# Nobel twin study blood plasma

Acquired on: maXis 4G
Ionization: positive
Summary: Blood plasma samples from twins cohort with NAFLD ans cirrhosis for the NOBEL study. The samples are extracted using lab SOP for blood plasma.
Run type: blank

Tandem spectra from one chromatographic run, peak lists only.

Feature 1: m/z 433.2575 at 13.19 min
115.078; 9
129.092; 9
135.092; 9
155.937; 13
177.169; 10
189.124; 10
190.908; 11
212.999; 11
213.115; 11
233.037; 16
262.935; 11
277.190; 9
305.918; 10
329.148; 11
378.148; 14
430.296; 14
431.208; 18
433.256; 100

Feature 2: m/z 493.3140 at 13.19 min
85.094; 9
95.086; 12
97.065; 13
104.108; 10
109.024; 11
179.074; 10
187.061; 9
193.083; 12
193.981; 11
201.031; 10
213.794; 9
316.790; 9
357.172; 12
359.813; 12
373.709; 10
491.077; 11
491.291; 11
493.314; 100

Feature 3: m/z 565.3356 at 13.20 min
123.043; 2
132.108; 2
183.099; 3
197.080; 3
200.955; 2
281.300; 9
282.280; 23
283.283; 9
285.289; 3
299.308; 9
309.322; 11
310.312; 22
311.316; 7
327.339; 8
328.340; 2
563.264; 2
563.315; 2
565.339; 100

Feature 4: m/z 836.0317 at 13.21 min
92.061; 14
125.110; 14
165.060; 19
191.870; 18
192.920; 19
195.001; 18
230.928; 15
288.002; 15
299.930; 30
319.933; 16
429.949; 24
443.176; 15
447.219; 16
554.852; 16
611.305; 15
808.006; 100
808.981; 37
836.034; 90

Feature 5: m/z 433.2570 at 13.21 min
80.943; 10
97.067; 15
123.040; 24
124.084; 13
131.086; 17
142.966; 12
195.994; 10
209.087; 12
290.064; 10
321.987; 12
342.208; 16
343.173; 8
349.184; 16
365.804; 19
385.402; 12
417.196; 8
431.389; 8
433.255; 100

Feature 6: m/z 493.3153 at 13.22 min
125.088; 10
137.057; 8
191.183; 8
195.099; 7
199.065; 7
239.056; 8
289.921; 7
318.793; 15
327.188; 7
351.245; 8
363.793; 9
365.168; 8
381.198; 9
447.390; 7
459.729; 7
459.817; 7
478.997; 7
493.314; 100

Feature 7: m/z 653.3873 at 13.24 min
124.039; 3
126.066; 3
146.934; 3
155.019; 4
166.130; 4
171.014; 7
190.898; 3
197.081; 3
223.884; 4
310.247; 3
321.135; 3
363.178; 5
403.205; 3
407.308; 4
567.049; 3
651.332; 3
651.664; 4
653.390; 100

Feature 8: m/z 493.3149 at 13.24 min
97.066; 7
121.064; 8
176.928; 7
190.902; 9
208.884; 13
208.906; 12
209.070; 7
210.004; 7
212.197; 6
227.076; 10
257.008; 7
280.879; 7
317.169; 7
318.793; 7
469.926; 6
489.807; 13
491.547; 7
493.321; 100

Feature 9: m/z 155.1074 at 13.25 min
86.884; 9
94.897; 8
95.087; 16
97.051; 10
97.068; 8
99.043; 12
109.100; 11
113.048; 6
122.962; 9
125.066; 10
133.975; 18
135.928; 10
137.092; 8
155.107; 100

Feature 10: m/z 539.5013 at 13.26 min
99.044; 9
123.118; 17
163.079; 12
179.057; 9
190.913; 18
193.017; 9
281.301; 14
282.281; 100
283.287; 21
284.291; 15
299.306; 18
359.710; 10
365.180; 10
371.106; 10
504.366; 12
517.197; 10
537.342; 79
537.539; 52

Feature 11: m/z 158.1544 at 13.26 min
88.051; 11
97.064; 7
99.079; 11
102.089; 5
103.095; 6
111.080; 6
115.071; 6
115.966; 10
116.971; 11
117.960; 14
123.079; 9
133.976; 15
145.960; 7
158.156; 100

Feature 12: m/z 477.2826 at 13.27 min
111.003; 3
112.955; 3
121.014; 10
124.089; 3
137.006; 5
186.020; 4
189.049; 4
206.848; 4
217.884; 4
223.120; 7
235.102; 4
251.048; 7
363.181; 4
433.753; 5
474.326; 3
474.359; 4
475.221; 3
477.285; 100

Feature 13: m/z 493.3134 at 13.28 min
95.086; 7
127.137; 5
139.110; 5
163.150; 5
177.117; 5
190.902; 5
274.049; 6
285.827; 5
292.856; 6
298.881; 6
318.794; 11
331.849; 5
351.181; 6
388.785; 5
408.212; 6
439.981; 6
440.966; 5
493.315; 100

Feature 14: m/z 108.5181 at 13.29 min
88.004; 100
89.115; 11
97.009; 44
106.016; 58

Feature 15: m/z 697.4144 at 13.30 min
89.042; 5
132.987; 4
190.903; 20
191.902; 4
207.024; 5
209.080; 5
211.030; 5
227.127; 5
256.010; 4
285.815; 5
311.101; 6
313.890; 7
318.159; 5
351.204; 4
651.420; 6
652.471; 4
658.969; 5
697.415; 100

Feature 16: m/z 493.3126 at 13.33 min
137.099; 6
139.072; 8
151.068; 7
168.062; 7
181.117; 7
211.093; 9
246.091; 6
262.862; 7
284.816; 7
291.794; 7
295.123; 8
319.192; 7
343.824; 9
403.281; 6
471.796; 9
489.818; 8
491.271; 7
493.318; 100

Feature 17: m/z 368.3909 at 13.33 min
123.043; 6
123.079; 5
139.151; 5
139.987; 5
169.037; 7
183.035; 6
188.914; 6
193.165; 7
194.131; 5
223.035; 5
237.106; 5
245.981; 5
255.121; 5
283.025; 5
337.133; 6
355.062; 5
356.076; 5
368.390; 100

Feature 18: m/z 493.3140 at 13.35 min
83.086; 12
97.065; 9
99.050; 10
99.080; 9
155.109; 11
204.856; 10
219.100; 9
234.816; 12
322.816; 11
347.190; 10
358.241; 10
363.796; 10
408.816; 9
468.999; 10
489.806; 21
490.467; 10
491.242; 10
493.312; 100

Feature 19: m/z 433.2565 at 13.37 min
97.100; 9
121.104; 9
146.947; 11
158.122; 9
163.070; 9
165.084; 10
190.903; 12
203.089; 12
269.134; 11
363.171; 12
370.002; 9
376.255; 9
377.265; 14
390.770; 8
409.001; 9
431.302; 10
431.338; 9
433.259; 100

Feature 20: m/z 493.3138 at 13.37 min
85.101; 12
113.064; 14
143.858; 15
146.051; 11
201.860; 17
215.785; 12
217.036; 17
232.091; 13
233.079; 11
253.139; 12
259.241; 11
274.821; 11
302.831; 15
330.810; 11
428.911; 14
452.171; 14
490.413; 12
493.312; 100

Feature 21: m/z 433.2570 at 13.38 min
111.086; 8
119.998; 8
123.043; 8
138.980; 9
167.074; 9
168.074; 9
174.054; 10
175.112; 9
181.156; 8
190.995; 8
214.980; 11
241.195; 7
280.902; 10
331.780; 8
342.090; 8
390.835; 7
431.355; 12
433.255; 100

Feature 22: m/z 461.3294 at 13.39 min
103.074; 17
157.088; 22
193.021; 31
195.002; 20
195.106; 20
209.010; 38
211.029; 32
223.062; 17
225.047; 36
227.023; 100
228.028; 32
229.020; 16
293.133; 19
299.071; 20
377.125; 17
459.222; 24
459.365; 19
461.329; 62

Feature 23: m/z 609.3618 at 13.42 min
112.037; 2
140.047; 2
149.134; 2
208.918; 3
280.263; 2
282.280; 2
283.112; 2
290.829; 2
365.217; 2
563.362; 3
563.548; 3
564.546; 2
570.381; 2
593.339; 3
606.405; 2
607.313; 2
607.461; 2
609.363; 100

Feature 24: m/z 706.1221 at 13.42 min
82.946; 15
162.964; 17
169.001; 16
190.903; 49
223.937; 37
225.043; 16
228.899; 20
287.009; 15
315.952; 25
327.141; 19
461.266; 15
463.318; 24
520.644; 15
579.981; 100
589.110; 17
621.694; 22
622.025; 41
664.070; 50

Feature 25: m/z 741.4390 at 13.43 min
113.063; 51
153.128; 45
172.096; 56
190.906; 54
194.121; 40
197.013; 41
198.991; 51
209.076; 70
211.887; 40
225.042; 54
239.115; 71
299.065; 100
309.134; 48
376.289; 43
432.083; 43
509.045; 46
518.919; 43
720.992; 46

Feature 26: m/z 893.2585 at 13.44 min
137.961; 34
147.063; 27
167.058; 33
195.099; 33
223.067; 51
225.044; 42
239.097; 57
240.097; 48
281.049; 70
285.012; 27
286.009; 50
299.059; 61
355.082; 79
356.069; 44
359.033; 100
430.091; 42
431.079; 28
445.121; 39

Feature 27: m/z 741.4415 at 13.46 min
97.104; 10
99.046; 9
126.028; 8
164.918; 8
164.983; 8
190.854; 8
190.901; 13
225.040; 9
228.096; 11
239.094; 9
250.003; 9
285.046; 9
289.062; 8
299.066; 11
434.302; 12
505.139; 8
713.405; 8
741.444; 100

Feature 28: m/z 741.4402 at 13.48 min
85.029; 10
113.133; 10
164.077; 11
239.994; 11
253.091; 10
255.122; 11
281.056; 15
299.062; 14
300.058; 10
308.299; 10
323.001; 10
422.186; 12
429.084; 15
467.318; 11
493.149; 10
550.612; 14
739.391; 11
741.443; 100

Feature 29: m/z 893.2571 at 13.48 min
149.045; 23
167.055; 32
207.038; 21
221.078; 19
223.066; 25
225.042; 32
281.052; 38
285.011; 56
299.064; 33
355.069; 100
356.073; 37
357.068; 37
358.074; 21
359.028; 27
371.099; 77
372.109; 21
430.086; 31
445.111; 23

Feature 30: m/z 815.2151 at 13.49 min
149.046; 22
167.057; 24
184.074; 84
225.045; 20
239.096; 33
267.001; 11
281.049; 20
285.007; 27
299.063; 59
301.062; 15
355.072; 100
356.074; 27
357.077; 21
359.032; 17
373.080; 11
429.088; 13
503.111; 19
729.979; 14
